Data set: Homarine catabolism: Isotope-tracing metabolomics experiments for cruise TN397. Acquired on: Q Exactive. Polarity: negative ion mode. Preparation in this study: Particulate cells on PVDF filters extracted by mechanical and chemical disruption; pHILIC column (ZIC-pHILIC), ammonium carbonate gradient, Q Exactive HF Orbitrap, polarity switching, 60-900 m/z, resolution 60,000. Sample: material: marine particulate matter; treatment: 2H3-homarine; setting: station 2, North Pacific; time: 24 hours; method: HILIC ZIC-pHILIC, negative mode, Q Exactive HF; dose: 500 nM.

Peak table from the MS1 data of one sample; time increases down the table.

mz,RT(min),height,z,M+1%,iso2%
75.0076,14.85,4.4e5,-,-,-
249.9768,14.85,3.8e5,-,-,-
88.0029,14.85,3.6e5,-,-,-
101.0597,14.86,3.0e5,-,-,-
111.0190,14.89,2.7e5,-,-,-
123.9297,14.89,1.7e5,-,-,-
117.0183,14.91,2.5e5,-,-,-
121.0286,14.92,2.7e5,-,-,-
107.0240,14.94,4.5e5,-,-,-
101.0233,14.94,1.9e5,-,-,-
215.0740,14.97,1.8e5,-,-,-
76.9869,14.99,4.7e5,-,-,-
118.9410,14.99,4.4e5,-,-,-
129.0912,14.99,1.9e5,-,-,-
96.9419,15.00,3.7e5,-,-,-
255.2332,15.00,1.5e5,-,-,-
89.0134,15.00,1.5e5,-,-,-
72.9919,15.02,1.2e5,-,-,-
135.0303,15.02,1.1e5,-,-,-
173.0827,15.03,2.0e5,-,-,-
127.0503,15.03,1.6e5,-,-,-
128.0344,15.03,1.2e5,-,-,-
61.0040,15.03,9.2e4,-,-,-
154.9648,15.06,2.4e5,-,-,-
166.0537,15.08,1.6e5,-,-,-
76.9689,15.09,1.5e5,-,-,-
61.0275,15.09,1.1e5,-,-,-
147.0304,15.11,5.7e4,-,-,-
205.1595,15.13,5.7e4,-,-,-
61.0016,15.14,4.1e5,-,-,-
188.0574,15.16,5.3e4,-,-,-
128.9670,15.19,2.3e5,-,-,-
184.9757,15.19,9.8e4,-,-,-
157.0114,15.19,7.4e4,-,-,-
102.0550,15.19,5.0e4,-,-,-
80.9157,15.24,2.5e5,-,-,-
78.9177,15.24,2.1e5,-,-,-
61.0368,15.24,7.2e4,-,-,-
226.8844,15.24,6.3e4,-,-,-
97.0092,15.24,5.4e4,-,-,-
165.0186,15.24,5.4e4,-,-,-
133.0133,15.24,4.2e4,-,-,-
135.9701,15.25,4.7e4,-,-,-
95.0604,15.28,5.5e4,-,-,-
94.9631,15.28,4.7e4,-,-,-
158.0352,15.28,4.7e4,-,-,-
149.0348,15.30,5.2e4,-,-,-
213.0737,15.33,8.0e4,-,-,-
135.0191,15.35,4.7e4,-,-,-
210.9080,15.36,6.9e4,-,-,-
214.0803,15.39,8.8e4,-,-,-
107.0492,15.39,4.5e4,-,-,-
68.0243,15.39,4.2e4,-,-,-
100.0393,15.43,1.1e5,-,-,-
115.0503,15.43,6.0e4,-,-,-
82.9598,15.43,4.8e4,-,-,-
61.9982,15.44,9.5e4,-,-,-
132.0387,15.46,4.7e4,-,-,-
131.0435,15.46,4.6e4,-,-,-
153.0298,15.46,4.5e4,-,-,-
102.0550,15.47,5.3e4,-,-,-
147.0556,15.47,4.2e4,-,-,-
107.0369,15.52,8.7e4,-,-,-
172.0510,15.52,6.0e4,-,-,-
199.0735,15.52,5.6e4,-,-,-
203.0571,15.52,4.3e4,-,-,-
80.0242,15.52,4.3e4,-,-,-
61.0013,15.55,2.4e5,-,-,-
149.0542,15.57,5.3e4,-,-,-
230.1048,15.57,4.4e4,-,-,-
85.0032,15.58,5.8e4,-,-,-
158.0352,15.58,5.0e4,-,-,-
194.9303,15.62,9.5e4,-,-,-
160.0702,15.62,4.2e4,-,-,-
176.0824,15.63,5.8e4,-,-,-
135.0385,15.66,4.3e4,-,-,-
175.0242,15.71,2.7e5,-,-,-
99.0553,15.71,4.3e4,-,-,-
214.0807,15.73,7.9e4,-,-,-
107.0491,15.73,4.9e4,-,-,-
108.0444,15.73,4.6e4,-,-,-
122.0349,15.74,4.7e5,-,-,-
61.0271,15.74,7.7e4,-,-,-
121.0591,15.76,5.4e4,-,-,-
211.9121,15.76,4.9e4,-,-,-
125.0710,15.76,4.7e4,-,-,-
91.0389,15.84,6.7e4,-,-,-
213.0884,15.85,5.6e4,-,-,-
117.0199,15.87,8.7e4,-,-,-
214.0809,15.87,7.5e4,-,-,-
123.0302,15.87,4.2e4,-,-,-
238.8701,15.88,9.5e4,-,-,-
61.0269,15.88,9.0e4,-,-,-
156.8940,15.88,6.0e4,-,-,-
168.0408,15.88,4.3e4,-,-,-
160.8920,15.92,6.2e4,-,-,-
236.8703,15.92,5.8e4,-,-,-
61.0021,15.93,2.5e5,-,-,-
134.0714,15.93,1.5e5,-,-,-
237.8711,15.93,1.1e5,-,-,-
